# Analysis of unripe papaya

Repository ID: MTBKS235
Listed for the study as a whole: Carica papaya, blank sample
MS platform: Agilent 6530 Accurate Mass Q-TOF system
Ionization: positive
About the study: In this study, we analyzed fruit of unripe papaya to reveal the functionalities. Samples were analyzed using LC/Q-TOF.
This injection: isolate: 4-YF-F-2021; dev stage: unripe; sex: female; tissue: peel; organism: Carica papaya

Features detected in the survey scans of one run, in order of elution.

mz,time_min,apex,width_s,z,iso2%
158.000,22.42,1.3e3,8,-,-
113.963,22.42,1.2e3,2,-,-
109.944,22.45,1.3e3,16,-,-
163.132,22.46,2.4e3,104,-,-
140.954,22.47,2.2e3,16,-,-
182.979,22.49,1.7e3,2,-,-
182.981,22.53,1.5e3,2,-,-
158.001,22.57,1.6e3,5,-,-
123.045,22.57,1.6e3,6,-,-
924.014,22.58,2.8e3,21,-,-
223.066,22.60,1.4e3,2,-,-
140.956,22.62,1.6e3,4,-,-
694.137,22.63,1.2e3,8,-,-
101.071,22.64,1.2e3,2,-,-
182.977,22.64,1.5e3,3,-,-
217.107,22.66,1.3e3,26,-,-
238.181,22.67,1.3e3,1,-,-
396.224,22.68,1.2e3,3,-,-
182.981,22.69,1.3e3,2,-,-
158.001,22.71,1.4e3,5,-,-
238.180,22.71,1.2e3,2,-,-
182.979,22.72,1.8e3,5,-,-
109.944,22.73,1.4e3,5,-,-
140.954,22.81,2.0e3,19,-,-
109.944,22.82,1.2e3,8,-,-
124.963,22.82,1.2e3,12,-,-
182.981,22.82,1.3e3,2,-,-
223.063,22.83,2.0e3,38,-,-
128.952,22.85,1.2e3,10,-,-
217.107,22.85,1.7e3,43,-,-
182.978,22.86,1.4e3,5,-,-
238.179,22.88,1.3e3,13,-,-
223.061,22.88,1.5e3,2,-,-
223.064,22.91,2.0e3,5,-,-
924.014,22.92,2.9e3,21,-,-
182.980,22.94,1.4e3,6,-,-
111.984,22.99,1.3e3,40,-,-
128.952,23.03,1.4e3,6,-,-
182.976,23.03,1.5e3,3,-,-
101.069,23.04,1.3e3,5,-,-
